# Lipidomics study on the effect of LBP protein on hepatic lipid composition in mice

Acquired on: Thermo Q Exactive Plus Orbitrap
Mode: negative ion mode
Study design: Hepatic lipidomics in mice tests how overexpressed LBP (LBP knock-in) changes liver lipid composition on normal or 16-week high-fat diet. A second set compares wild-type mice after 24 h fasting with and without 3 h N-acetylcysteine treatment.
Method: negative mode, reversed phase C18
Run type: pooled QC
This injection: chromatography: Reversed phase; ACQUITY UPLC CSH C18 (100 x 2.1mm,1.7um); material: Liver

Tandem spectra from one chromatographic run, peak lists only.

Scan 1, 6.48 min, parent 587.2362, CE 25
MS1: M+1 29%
Mass	abundance
101.8682	19
126.9030	100
131.9158	15
168.0534	17
284.2872	17
304.9153	20

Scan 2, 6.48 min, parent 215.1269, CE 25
Mass	abundance
214.9585	1
215.0078	100
215.0464	1
215.0713	1
215.1262	1

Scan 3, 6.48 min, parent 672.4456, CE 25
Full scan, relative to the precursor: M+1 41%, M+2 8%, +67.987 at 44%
Mass	abundance
604.4584	100

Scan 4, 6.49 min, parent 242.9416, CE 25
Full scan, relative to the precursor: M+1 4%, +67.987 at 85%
Mass	abundance
146.9593	27
174.9542	100

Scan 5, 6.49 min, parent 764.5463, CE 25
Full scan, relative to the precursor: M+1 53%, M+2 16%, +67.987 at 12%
Mass	abundance
84.9487	4
84.9553	1
191.1299	1
191.1513	1
764.5456	100

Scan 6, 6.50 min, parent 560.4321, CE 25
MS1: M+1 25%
Mass	abundance
168.0342	3
322.2141	2
363.7025	2
439.2090	2
560.4321	100

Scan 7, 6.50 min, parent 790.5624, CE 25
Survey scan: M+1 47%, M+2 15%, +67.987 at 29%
Mass	abundance
229.9464	6
229.9693	5
266.7301	5
303.1120	4
343.1934	5
745.0697	5
790.5620	100

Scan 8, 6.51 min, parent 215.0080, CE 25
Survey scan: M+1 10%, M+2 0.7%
Mass	abundance
215.0079	100
215.0471	1
215.0571	1
215.1257	1

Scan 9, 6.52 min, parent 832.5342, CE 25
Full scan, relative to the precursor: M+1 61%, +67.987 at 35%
Mass	abundance
84.9492	3
155.9985	2
764.5464	100
764.7075	3

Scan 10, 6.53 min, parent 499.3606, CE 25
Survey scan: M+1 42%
Mass	abundance
92.9202	13
121.1545	13
125.0952	94
174.9546	16
177.8754	14
185.1401	12
187.0953	60
226.9630	21
243.1223	45
255.2302	100
261.1332	49
294.8855	63
359.7602	13
362.8754	16
392.6724	15
439.7794	14
499.3647	70

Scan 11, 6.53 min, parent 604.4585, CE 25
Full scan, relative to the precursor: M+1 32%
Mass	abundance
151.1101	1
151.1248	1
350.2349	4
392.2446	1
604.4583	100

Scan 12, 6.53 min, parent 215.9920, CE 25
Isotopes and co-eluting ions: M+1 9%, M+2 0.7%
Mass	abundance
144.0072	2
215.9915	100

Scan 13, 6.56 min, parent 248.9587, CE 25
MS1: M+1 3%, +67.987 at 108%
Mass	abundance
112.9838	100
180.9104	24
180.9716	2

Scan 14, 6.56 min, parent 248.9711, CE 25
Mass	abundance
112.9838	76
136.9081	2
180.9105	20
248.9713	100

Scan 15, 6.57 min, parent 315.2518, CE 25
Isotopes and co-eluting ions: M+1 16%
Mass	abundance
80.9722	2
112.9839	6
178.9469	2
178.9565	2
229.7378	3
246.8864	2
246.9429	5
271.1934	2
287.2222	3
297.2407	2
315.2515	100

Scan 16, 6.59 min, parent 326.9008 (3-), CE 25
Mass	abundance
79.2638	5
82.8105	5
97.1580	4
98.2652	5
101.9347	4
102.9470	15
144.8894	6
146.9367	100
174.9541	9
190.9262	97
232.4619	6
349.6295	6
400.9235	5
480.2616	5
520.9701	6
537.0217	6
647.1997	5
673.0852	5

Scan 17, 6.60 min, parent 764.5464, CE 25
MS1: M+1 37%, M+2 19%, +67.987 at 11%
Mass	abundance
84.9491	4
104.9016	2
110.9343	2
123.0407	2
144.9011	2
231.1070	2
277.9180	2
764.5456	100

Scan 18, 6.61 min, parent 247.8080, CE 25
Mass	abundance
91.0351	3
180.0326	4
247.8076	100

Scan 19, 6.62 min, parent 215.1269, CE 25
Mass	abundance
214.9582	1
215.0079	100
215.0469	1
215.0565	1
215.1252	1

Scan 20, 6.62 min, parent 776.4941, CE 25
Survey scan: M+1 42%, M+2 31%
Mass	abundance
91.0352	8
140.9598	8
231.7461	12
387.1746	8
592.6797	10
776.4932	100

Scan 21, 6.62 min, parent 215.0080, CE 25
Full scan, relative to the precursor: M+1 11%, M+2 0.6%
Mass	abundance
214.9594	1
214.9688	1
215.0078	100
215.0468	1
215.0572	1
215.1267	1

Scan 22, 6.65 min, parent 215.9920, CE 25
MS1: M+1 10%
Mass	abundance
144.0071	2
215.9913	100

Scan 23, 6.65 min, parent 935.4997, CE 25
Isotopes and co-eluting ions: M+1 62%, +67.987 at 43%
Mass	abundance
112.9836	11
169.0563	6
220.9358	5
227.9281	12
283.2402	25
285.2567	19
327.2308	73
329.2462	100
377.7193	6
867.5137	65

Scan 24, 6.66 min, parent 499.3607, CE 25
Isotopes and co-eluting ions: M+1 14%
Mass	abundance
97.1013	12
125.0955	90
187.0951	50
243.1214	39
255.2308	100
261.1322	46
269.2073	14
294.8846	51
455.7285	13
499.3651	57

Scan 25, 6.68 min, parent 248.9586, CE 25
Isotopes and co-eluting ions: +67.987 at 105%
Mass	abundance
112.9837	100
136.9082	3
180.9102	28
227.8824	3

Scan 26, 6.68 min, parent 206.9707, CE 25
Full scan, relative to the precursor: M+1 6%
Mass	abundance
118.9913	16
121.0276	4
161.0440	3
162.9808	100
164.8936	2
206.9707	46

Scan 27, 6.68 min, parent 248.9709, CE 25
Mass	abundance
112.9837	74
180.9103	20
248.9711	100

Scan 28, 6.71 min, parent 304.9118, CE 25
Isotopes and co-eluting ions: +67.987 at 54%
Mass	abundance
130.9814	3
144.8995	2
146.9594	17
158.9769	4
174.9541	100
304.9108	3

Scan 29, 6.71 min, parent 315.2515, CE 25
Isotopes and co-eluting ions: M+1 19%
Mass	abundance
76.0287	2
94.0936	2
98.9790	2
112.9834	4
178.9469	2
178.9557	2
203.8384	2
227.0399	7
246.8800	2
246.9433	4
287.2206	3
315.2513	100

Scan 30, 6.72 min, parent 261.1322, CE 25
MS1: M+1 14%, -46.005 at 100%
Mass	abundance
83.0477	5
92.9420	4
125.0952	44
126.9033	13
187.0954	100
214.9245	15
215.0085	5
261.1329	48

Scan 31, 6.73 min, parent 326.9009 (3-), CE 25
Mass	abundance
102.9469	16
120.4261	5
146.9368	100
146.9574	5
148.3208	5
174.9539	10
190.9263	87
218.4677	4
229.6311	6
301.5344	5
452.8779	5
489.1333	4
614.0735	6
637.0252	5
817.3062	5

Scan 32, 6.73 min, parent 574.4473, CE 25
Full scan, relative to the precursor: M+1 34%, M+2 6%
Mass	abundance
574.2355	1
574.4473	100
574.6173	1
574.6616	1

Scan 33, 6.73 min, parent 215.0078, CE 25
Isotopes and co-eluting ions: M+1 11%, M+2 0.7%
Mass	abundance
214.9582	1
215.0079	100
215.1260	1

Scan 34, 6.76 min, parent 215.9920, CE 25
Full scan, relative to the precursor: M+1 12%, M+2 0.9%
Mass	abundance
144.0072	2
215.9917	100

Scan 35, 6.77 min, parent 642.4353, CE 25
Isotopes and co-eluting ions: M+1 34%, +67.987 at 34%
Mass	abundance
382.1305	2
574.4479	100
574.5530	4
642.4265	5

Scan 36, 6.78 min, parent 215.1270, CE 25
Mass	abundance
214.9586	1
215.0079	100
215.1260	1

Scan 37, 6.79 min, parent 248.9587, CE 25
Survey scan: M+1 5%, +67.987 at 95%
Mass	abundance
112.9838	100
180.9101	23
198.9214	2

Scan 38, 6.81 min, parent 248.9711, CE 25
Mass	abundance
112.9838	80
136.9081	2
180.9105	20
248.9713	100

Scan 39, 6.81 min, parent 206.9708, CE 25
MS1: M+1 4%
Mass	abundance
118.9913	16
121.0275	3
161.0437	3
162.9810	100
163.1108	2
206.9709	47

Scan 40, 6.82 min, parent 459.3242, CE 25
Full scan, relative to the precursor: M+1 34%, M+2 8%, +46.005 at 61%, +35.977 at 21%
Mass	abundance
102.9552	2
174.9542	4
186.9274	3
205.1900	2
231.7403	2
246.9179	2
254.9157	12
459.3239	100

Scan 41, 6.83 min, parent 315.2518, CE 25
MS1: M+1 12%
Mass	abundance
112.9837	4
134.8441	2
178.8962	2
178.9453	4
185.9446	2
198.0299	2
229.0222	4
246.8832	2
246.9436	4
284.1217	2
287.2188	4
315.2515	100

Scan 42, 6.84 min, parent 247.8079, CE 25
Mass	abundance
118.8489	3
148.9183	2
165.0025	2
174.0836	3
180.0297	3
229.8827	3
247.8079	100

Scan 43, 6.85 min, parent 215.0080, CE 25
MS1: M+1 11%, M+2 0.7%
Mass	abundance
214.9580	1
215.0079	100
215.1268	1

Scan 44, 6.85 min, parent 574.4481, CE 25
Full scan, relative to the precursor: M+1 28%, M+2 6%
Mass	abundance
110.9392	1
386.3291	1
395.2540	1
408.1723	1
574.4478	100

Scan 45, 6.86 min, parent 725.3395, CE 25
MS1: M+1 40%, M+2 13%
Mass	abundance
112.9836	2
126.9032	100
384.8700	3

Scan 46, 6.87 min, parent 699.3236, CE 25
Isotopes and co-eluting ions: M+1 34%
Mass	abundance
78.9224	5
112.9833	5
126.9030	100
154.8411	5

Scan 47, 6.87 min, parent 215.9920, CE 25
Mass	abundance
144.0072	2
215.9916	100

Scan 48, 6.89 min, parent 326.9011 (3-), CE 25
Mass	abundance
96.1221	5
96.9550	5
98.2776	6
102.9472	16
108.9473	5
110.9430	5
121.0534	6
123.7736	5
146.9367	100
171.1183	4
174.9548	10
190.9263	89
226.7888	15
226.8140	8
301.5397	14
667.0846	6
732.5310	5

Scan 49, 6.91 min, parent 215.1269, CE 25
Mass	abundance
214.9586	1
215.0079	100
215.0466	1
215.0567	1
215.1258	1

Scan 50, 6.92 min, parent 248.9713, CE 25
Mass	abundance
112.9838	63
136.9081	2
180.9104	16
248.9713	100

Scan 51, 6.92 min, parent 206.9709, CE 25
Mass	abundance
118.9911	15
121.0277	3
161.0441	3
162.9810	100
164.8939	3
206.9708	47

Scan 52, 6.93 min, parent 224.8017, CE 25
Mass	abundance
78.9985	1
126.9027	6
224.8016	100

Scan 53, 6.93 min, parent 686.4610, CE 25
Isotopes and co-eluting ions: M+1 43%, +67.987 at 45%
Mass	abundance
618.4735	100

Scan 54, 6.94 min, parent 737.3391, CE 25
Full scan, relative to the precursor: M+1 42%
Mass	abundance
78.6756	5
104.3149	3
126.9032	100
150.1702	3
200.4845	4

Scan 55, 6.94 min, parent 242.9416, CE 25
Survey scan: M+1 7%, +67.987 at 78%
Mass	abundance
110.0228	2
146.9592	28
174.9542	100

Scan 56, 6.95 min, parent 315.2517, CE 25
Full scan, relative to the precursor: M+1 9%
Mass	abundance
112.9836	2
178.8956	2
178.9461	2
178.9560	2
224.7529	2
230.1846	3
246.9450	2
258.2774	2
258.3101	2
297.2414	2
315.2517	100

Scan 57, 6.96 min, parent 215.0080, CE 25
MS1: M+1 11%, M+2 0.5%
Mass	abundance
214.9590	1
215.0079	100
215.0471	1
215.0567	1
215.1270	1

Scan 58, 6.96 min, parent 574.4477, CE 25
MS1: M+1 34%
Mass	abundance
143.6078	1
574.4474	100

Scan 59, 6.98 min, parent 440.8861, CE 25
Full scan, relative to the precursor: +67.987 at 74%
Mass	abundance
101.1320	8
141.8931	10
158.9770	10
174.9540	97
215.1891	8
220.1042	9
228.7797	16
244.8089	9
258.0192	9
304.9123	100
388.1915	7

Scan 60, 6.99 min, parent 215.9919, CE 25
Mass	abundance
144.0072	2
215.9918	100

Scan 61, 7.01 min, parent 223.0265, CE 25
Mass	abundance
110.9298	2
154.9947	7
180.9708	2
223.0264	100

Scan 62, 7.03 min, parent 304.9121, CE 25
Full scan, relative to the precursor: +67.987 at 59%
Mass	abundance
146.9593	15
155.9798	2
158.9758	5
174.9542	100
248.9199	2
304.9110	5

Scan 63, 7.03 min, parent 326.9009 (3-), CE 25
Mass	abundance
85.8451	5
87.6446	6
95.0093	5
102.9473	11
146.9367	100
156.5154	5
174.9545	7
190.9260	81
301.5262	5

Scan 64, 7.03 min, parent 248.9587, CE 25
Mass	abundance
112.9838	100
136.9079	2
180.9105	28

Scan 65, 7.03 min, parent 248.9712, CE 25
Mass	abundance
112.9838	89
180.9102	23
248.9713	100

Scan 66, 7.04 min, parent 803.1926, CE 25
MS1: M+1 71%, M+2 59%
Mass	abundance
91.0202	24
120.8786	5
149.0081	17
165.0389	100
223.0267	82
239.0579	38
277.2152	6
455.9588	6

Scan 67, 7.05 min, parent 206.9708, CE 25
Mass	abundance
118.9912	17
121.0277	4
161.0434	2
162.9810	100
206.9708	44

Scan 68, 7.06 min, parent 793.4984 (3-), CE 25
Mass	abundance
137.4080	5
154.5336	4
226.8970	12
255.2307	96
283.2409	20
301.5361	9
303.7081	5
327.2309	75
383.9270	5
439.9727	5
452.8593	6
536.0792	7
540.0346	5
793.4979	100
842.5690	6
870.9477	6
1042.3538	6

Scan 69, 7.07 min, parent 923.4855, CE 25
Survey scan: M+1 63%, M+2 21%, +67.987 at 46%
Mass	abundance
103.0166	4
152.9950	6
241.0108	19
255.2317	16
301.2166	15
391.2244	10
553.2721	8
740.0385	5
767.0825	5
811.9356	5
855.3077	6
855.4973	100

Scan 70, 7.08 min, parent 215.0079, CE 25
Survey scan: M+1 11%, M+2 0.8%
Mass	abundance
215.0078	100
215.0469	1
215.0567	1
215.1257	1

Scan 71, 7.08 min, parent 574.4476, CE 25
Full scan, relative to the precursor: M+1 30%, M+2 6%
Mass	abundance
99.9084	1
110.9378	1
574.4476	100

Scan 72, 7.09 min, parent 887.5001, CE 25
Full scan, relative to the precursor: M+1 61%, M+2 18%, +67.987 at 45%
Mass	abundance
144.8938	12
279.2310	100
281.2473	14
285.2572	14
327.2327	20
329.2457	79
422.2649	11
819.5049	70

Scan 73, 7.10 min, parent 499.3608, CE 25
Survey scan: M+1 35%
Mass	abundance
100.9181	10
110.9463	15
125.0953	95
158.9767	21
164.9253	12
174.9540	17
187.0951	52
243.1236	27
255.2311	100
261.1333	46
294.8849	31
420.4091	15
499.3650	60

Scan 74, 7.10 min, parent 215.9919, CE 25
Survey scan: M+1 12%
Mass	abundance
144.0072	2
215.9918	100
